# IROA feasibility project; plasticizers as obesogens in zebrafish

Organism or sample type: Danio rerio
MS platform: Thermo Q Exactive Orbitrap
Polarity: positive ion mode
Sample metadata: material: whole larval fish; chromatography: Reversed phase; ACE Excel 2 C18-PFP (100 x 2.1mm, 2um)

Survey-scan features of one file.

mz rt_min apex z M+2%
89.507 13.37 4.8e4 - -
90.507 13.37 4.5e4 - -
308.279 13.38 1.3e5 1 -
291.252 13.38 1.1e5 1 -
267.172 13.39 1.7e5 1 -
289.154 13.39 4.2e4 - -
178.568 13.40 1.1e5 2 -
79.018 13.40 9.2e4 - -
149.059 13.40 7.8e4 1 -
89.507 13.40 4.8e4 - -
200.201 13.45 1.2e5 1 -
396.332 13.45 1.1e5 1 -
383.166 13.46 4.1e4 1 -
301.215 13.47 1.1e5 1 -
378.213 13.47 6.7e4 1 -
182.190 13.48 5.2e4 - -
269.209 13.48 1.7e5 1 -
247.226 13.48 8.3e4 - -
85.101 13.49 3.9e4 - -
89.506 13.50 5.1e4 - -
79.018 13.50 9.1e4 - -
167.142 13.51 4.6e4 - -
211.169 13.51 4.0e4 - -
185.153 13.52 1.1e5 1 -
249.184 13.52 8.7e4 1 -
335.279 13.52 2.8e5 1 -
357.261 13.52 2.3e5 1 -
355.224 13.52 5.5e4 - -
89.507 13.52 4.3e4 - -
167.034 13.54 3.1e5 1 -
79.018 13.56 8.2e4 - -
155.070 13.56 6.0e4 - -
149.059 13.58 1.5e5 1 -
282.279 13.58 6.9e4 1 -
315.122 13.58 5.4e4 1 -
336.309 13.58 4.3e4 1 -
322.293 13.58 4.0e4 1 -
251.124 13.58 3.9e4 - -
70.013 13.58 7.9e4 - -
229.143 13.58 7.4e4 - -
332.148 13.58 4.1e4 1 -
322.271 13.59 7.5e4 1 -
89.507 13.59 4.6e4 - -
430.887 13.59 7.8e4 - -
428.890 13.60 4.6e4 - -
228.269 13.60 1.9e5 - -
199.169 13.60 1.7e5 1 -
432.886 13.60 6.2e4 - -
181.159 13.60 4.5e4 - -
79.018 13.62 8.1e4 - -
81.521 13.62 3.2e5 - -
444.307 13.62 1.4e5 1 -
457.302 13.62 7.2e4 1 -
437.205 13.62 6.8e4 - -
430.292 13.62 5.4e4 1 -
499.314 13.62 4.7e4 1 -
271.227 13.63 8.8e4 1 -
89.506 13.63 4.0e4 - -
324.286 13.64 2.9e5 1 -
79.018 13.65 7.0e4 - -
264.253 13.66 1.2e5 1 -
81.521 13.69 2.8e5 - -
159.138 13.69 3.9e4 - -
170.096 13.70 7.0e4 - -
251.128 13.70 5.5e4 1 -
85.076 13.71 4.9e4 - -
81.521 13.72 2.9e5 - -
258.279 13.72 2.4e5 1 -
240.232 13.72 9.1e4 1 -
322.271 13.72 7.2e4 1 -
282.279 13.72 6.6e4 1 -
211.206 13.72 4.8e4 - -
89.506 13.73 3.9e4 - -
271.227 13.74 7.4e4 - -
81.521 13.76 2.6e5 - -
117.070 13.77 4.3e4 - -
297.241 13.78 8.4e4 1 -
319.223 13.78 5.9e4 1 -
255.232 13.78 4.4e4 1 -
370.200 13.79 5.6e4 1 -
356.184 13.79 4.0e4 1 -
251.069 13.80 2.0e5 1 -
325.144 13.80 1.1e5 1 -
197.096 13.80 6.9e4 1 -
267.195 13.80 7.5e4 1 -
81.521 13.81 2.6e5 - -
221.117 13.81 7.1e4 1 -
277.178 13.82 3.9e4 - -
88.076 13.82 1.3e5 - -
219.174 13.84 8.3e4 1 -
237.184 13.84 5.1e4 1 -
260.200 13.84 4.8e4 1 -
89.506 13.84 4.0e4 - -
125.060 13.84 3.8e4 - -
81.521 13.87 2.5e5 - -
89.506 13.89 3.9e4 - -
297.081 13.90 2.0e5 1 13
445.254 13.90 1.1e5 1 -
167.055 13.90 1.1e5 - -
190.071 13.90 1.0e5 - -
406.139 13.90 8.3e4 1 18
427.068 13.90 8.3e4 1 24
149.045 13.90 8.0e4 - -
405.263 13.90 7.9e4 1 -
420.155 13.90 6.5e4 1 25
223.063 13.91 1.5e5 - -
221.153 13.92 5.0e4 1 -
321.239 13.92 4.8e4 1 -
299.257 13.92 4.4e4 1 -
281.247 13.92 5.3e4 1 -
243.135 13.92 4.1e4 - -
271.227 13.93 5.6e4 1 -
89.506 13.96 3.7e4 - -
377.265 13.96 6.0e4 1 -
255.231 13.96 5.9e4 1 -
355.283 13.96 4.5e4 - -
322.293 13.97 6.0e4 1 -
305.267 13.97 5.6e4 1 -
327.250 13.97 5.4e4 1 -
237.184 13.97 4.7e4 - -
272.257 13.97 4.3e4 1 -
225.221 13.99 4.6e4 - -
349.270 13.99 4.6e4 1 -
325.144 14.01 1.5e5 1 -
271.227 14.04 5.4e4 1 -
81.521 14.04 2.0e5 - -
702.215 14.04 6.1e4 - -
703.215 14.04 4.5e4 - -
84.058 14.04 3.8e4 - -
88.076 14.05 1.4e5 - -
79.018 14.05 4.8e4 - -
410.348 14.06 7.8e4 1 -
197.153 14.06 4.1e4 - -
153.090 14.06 1.3e5 - -
209.154 14.07 1.7e5 1 -
707.166 14.07 5.3e4 - -
85.076 14.07 4.9e4 - -
344.105 14.08 1.7e5 1 -
372.133 14.08 1.3e5 1 -
358.121 14.08 9.1e4 1 -
79.018 14.10 5.3e4 - -
283.224 14.14 1.5e5 1 -
261.241 14.14 1.0e5 1 -
295.226 14.14 4.5e4 - -
366.320 14.15 2.1e5 1 4
349.294 14.15 9.8e4 1 -
371.277 14.15 8.2e4 1 -
79.018 14.15 4.9e4 - -
363.220 14.15 2.3e5 1 4
283.262 14.16 6.0e4 1 -
300.289 14.16 4.7e4 1 -
271.227 14.16 4.2e4 - -
385.201 14.16 3.8e4 - -
199.169 14.17 8.9e4 1 -
81.521 14.18 1.7e5 - -
306.205 14.19 1.1e5 1 -
161.096 14.20 2.8e5 1 -
315.135 14.20 2.0e5 1 5
255.231 14.20 9.6e4 1 -
335.233 14.20 7.1e4 1 -
336.215 14.20 6.1e4 - -
320.220 14.20 5.4e4 1 -
84.058 14.20 4.0e4 - -
337.211 14.20 7.8e4 1 -
316.321 14.20 6.6e4 1 -
175.112 14.20 4.0e4 - -
163.075 14.20 4.0e4 - -
305.267 14.21 1.7e5 1 -
322.293 14.21 2.4e5 1 -
81.521 14.21 1.6e5 - -
327.250 14.21 1.6e5 1 -
365.264 14.22 4.8e4 1 -
213.185 14.23 6.3e4 - -
546.400 14.24 4.9e4 1 -
84.058 14.25 4.2e4 - -
81.521 14.27 1.4e5 - -
283.262 14.27 1.1e5 1 -
163.075 14.28 1.1e5 1 -
365.135 14.28 9.9e4 1 -
343.154 14.28 3.8e4 1 -
218.153 14.29 8.2e4 - -
251.200 14.29 5.1e4 - -
233.190 14.29 1.1e5 1 -
81.521 14.30 1.4e5 - -
281.247 14.30 4.0e4 - -
502.370 14.31 6.3e4 1 -
283.224 14.31 2.6e5 1 -
261.241 14.31 2.4e5 1 -
88.076 14.31 1.3e5 - -
278.269 14.31 1.0e5 1 -
295.227 14.32 4.4e4 - -
81.521 14.33 1.4e5 - -
84.058 14.33 3.8e4 - -
269.246 14.34 2.4e5 1 -
291.229 14.34 1.1e5 1 -
286.273 14.34 5.6e4 1 -
283.262 14.36 7.6e4 1 -
195.174 14.36 6.1e4 - -
458.346 14.37 9.6e4 1 -
414.322 14.44 1.3e5 1 -
